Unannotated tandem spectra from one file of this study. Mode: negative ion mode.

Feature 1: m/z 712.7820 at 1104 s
Main peaks (20-100%)	96.9698,176.9363,194.9476,225.9001
Other peaks (0-20%)	456.2727,678.7572,538.6746,436.7970,72.8889,219.9240,146.8652,104.1175,70.0073

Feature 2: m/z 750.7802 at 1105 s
Main peaks (20-100%)	456.8464,420.8247,438.8380,194.9471,96.9696
Other peaks (0-20%)	216.9296,402.8147,336.8880,318.8804,176.9355,544.5966,626.2078

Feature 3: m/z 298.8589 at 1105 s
Main peaks (20-100%)	110.8857,186.1688,175.8305,78.0012,78.0056

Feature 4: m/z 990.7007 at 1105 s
Main peaks (20-100%)	598.7861,544.7634,96.9693,699.9757,941.0499,176.9357,268.8381,545.0729,343.4084,198.1088,375.2562,78.9586

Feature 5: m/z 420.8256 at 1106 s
Main peaks (20-100%)	91.3165,239.1202,146.5485,108.3255
Other peaks (0-20%)	54.8840

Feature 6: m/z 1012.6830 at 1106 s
Main peaks (20-100%)	96.9697,718.7483,78.9586,872.7626,569.4725,538.4617,94.1096

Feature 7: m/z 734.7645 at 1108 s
Main peaks (20-100%)	96.9698,176.9362,216.9282,198.9177,599.7026
Other peaks (0-20%)	634.3756,101.8914,586.4675,423.0410,139.8487

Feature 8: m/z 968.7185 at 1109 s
Main peaks (20-100%)	576.8036,96.9695,686.1262,194.9474,515.8786,176.9372,624.1926,460.8205

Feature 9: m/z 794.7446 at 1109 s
Main peaks (20-100%)	96.9696,544.7559,526.7464,216.9282,198.9185,580.7743,469.1564,194.9456
Other peaks (0-20%)	307.9441,102.9285

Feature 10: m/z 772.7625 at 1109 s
Main peaks (20-100%)	442.8067,460.8168,478.8273,96.9697,424.7966
Other peaks (0-20%)	194.9474,522.7772,78.9585,176.9354,180.8483,349.3456,318.8767

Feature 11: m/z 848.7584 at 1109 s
Main peaks (20-100%)	456.8471,194.9474,438.8348
Other peaks (0-20%)	420.8237,96.9694

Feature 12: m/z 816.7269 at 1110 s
Main peaks (20-100%)	96.9698,529.7398,206.9516,234.9283,59.9258,102.0565

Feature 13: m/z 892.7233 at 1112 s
Main peaks (20-100%)	96.9697,544.7593,580.7789,598.7910,194.9471,216.9297,518.2644,543.0346,336.6823,497.4206,162.8561,78.9588,212.7882,329.8770

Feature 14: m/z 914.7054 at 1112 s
Main peaks (20-100%)	96.9699,194.9465,566.7376,216.9297,620.7739,315.3545,576.4759,382.1982

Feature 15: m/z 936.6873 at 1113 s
Main peaks (20-100%)	686.6989,96.9696,704.7142,711.3358,767.0790,109.0216,193.9110,81.9146,164.7939

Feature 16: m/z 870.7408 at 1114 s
Main peaks (20-100%)	478.8262,576.8043,460.8176,736.5559,442.8085,758.0302,67.0854,282.2773,199.1770,70.0714,68.0719

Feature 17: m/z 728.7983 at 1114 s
Main peaks (20-100%)	336.8897,318.8773,194.9461
Other peaks (0-20%)	96.9703,434.8642,111.1340,408.7789,409.9270,114.9021,96.9770

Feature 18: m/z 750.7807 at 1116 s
Main peaks (20-100%)	456.8482,438.8350,420.8235,96.9696
Other peaks (0-20%)	216.9279,194.9469,176.9368,336.8892,318.8777,204.9587,523.1261,82.0377,91.8603

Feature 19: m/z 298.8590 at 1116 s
Main peaks (20-100%)	170.2796,154.4748,83.3197,143.2954,61.6905,75.4506,71.5588

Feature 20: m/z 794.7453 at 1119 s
Main peaks (20-100%)	96.9696,526.7440,544.7589,562.7635,642.4532,156.0988

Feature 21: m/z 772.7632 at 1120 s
Main peaks (20-100%)	442.8072,478.8268,460.8167,96.9696,424.7990,194.9469,576.8052,737.7756,368.9723
Other peaks (0-20%)	633.8917,156.8564

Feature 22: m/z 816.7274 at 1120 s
Main peaks (20-100%)	212.2214,67.9950,625.7505,154.9187,73.0834,245.1848,425.2784,76.0246,96.9697

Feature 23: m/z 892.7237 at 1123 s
Main peaks (20-100%)	544.7583,598.7870,100.9375,220.8452,96.9698,210.1397,263.2019,194.9441

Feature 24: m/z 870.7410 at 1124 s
Main peaks (20-100%)	478.8279,60.8973,96.9693,301.7287,162.9281,176.9372,163.8069,76.9999

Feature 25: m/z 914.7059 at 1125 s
Main peaks (20-100%)	489.7696,157.0100,407.3854,96.9697,176.9623,301.8412

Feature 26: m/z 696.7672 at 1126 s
Main peaks (20-100%)	96.9699,526.7472,616.9822,550.1663,562.7540,622.3461,247.2717,544.7582,424.7972,112.0501,78.9590,612.1328,535.9664,293.2744,98.8899,84.8817,273.3231,145.1551

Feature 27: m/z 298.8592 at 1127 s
Main peaks (20-100%)	191.6085,81.6781,119.3391,64.1026,191.3766,84.6161,92.8715,75.6045,58.1826,54.8524,53.4600

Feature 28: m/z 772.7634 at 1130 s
Main peaks (20-100%)	478.8292,96.9698,460.8181,442.8046,498.4231,173.0974,87.0707

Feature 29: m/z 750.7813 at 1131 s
Main peaks (20-100%)	456.8458,438.8375,420.8288,216.9295,176.9364,96.9694
Other peaks (0-20%)	303.2908,390.8118,152.1534,137.0139,62.9051

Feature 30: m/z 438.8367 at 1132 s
Main peaks (20-100%)	96.9697,300.8660,381.1892,78.9585,261.7136,216.1454

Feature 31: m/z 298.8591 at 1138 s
Main peaks (20-100%)	91.3166,280.8485,144.7500,74.6941,156.3329,125.0496,61.8251,58.6946,52.9905
Other peaks (0-20%)	59.6596

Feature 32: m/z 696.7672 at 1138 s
Main peaks (20-100%)	96.9695,526.7505,212.1034,74.0534

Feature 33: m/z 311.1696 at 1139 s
Main peaks (20-100%)	311.1694
Other peaks (0-20%)	296.8245,183.0132,89.8661,102.9992,124.9032,176.1700,108.0583,99.0283,54.0271

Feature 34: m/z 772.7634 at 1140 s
Main peaks (20-100%)	478.8257,442.8073,582.8297,156.8742,576.8060,74.0676,245.8259,198.9186,75.0964

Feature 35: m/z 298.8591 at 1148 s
Main peaks (20-100%)	298.8601,270.3546,91.1951,157.5544,60.0707,84.8320,90.4672,55.5213

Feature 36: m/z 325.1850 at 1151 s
Main peaks (20-100%)	325.1845
Other peaks (0-20%)	311.2600,90.9933,60.9455

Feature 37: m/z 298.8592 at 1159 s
Main peaks (20-100%)	91.3173,280.8495,115.7303,91.0358,77.7211,104.2467,62.8311,61.2040,148.0257

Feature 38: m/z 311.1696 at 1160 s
Main peaks (20-100%)	311.1691
Other peaks (0-20%)	280.1622,183.0106,189.9087,132.0101,94.0890

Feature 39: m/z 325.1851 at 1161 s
Main peaks (20-100%)	325.1844
Other peaks (0-20%)	154.2656,131.2425,151.4794,91.3157,58.1377,77.8503

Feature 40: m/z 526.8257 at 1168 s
Main peaks (20-100%)	312.8600,330.8706,294.8492
Other peaks (0-20%)	315.2285,211.8885,250.8546,88.9537

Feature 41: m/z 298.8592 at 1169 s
Main peaks (20-100%)	278.8987,211.0605,298.8603,271.0908,58.9869

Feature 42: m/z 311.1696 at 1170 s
Main peaks (20-100%)	311.1692
Other peaks (0-20%)	183.0116,142.2655,303.5143,63.2112,73.1799,64.3207

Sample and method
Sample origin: Homo sapiens
Mass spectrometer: Thermo Q Exactive Orbitrap
Material: LNCaP AI cells
Extract: butanol-methanol (1:1)
Method: negative polarity, reversed-phase C18
Strain: LNCaP AI
This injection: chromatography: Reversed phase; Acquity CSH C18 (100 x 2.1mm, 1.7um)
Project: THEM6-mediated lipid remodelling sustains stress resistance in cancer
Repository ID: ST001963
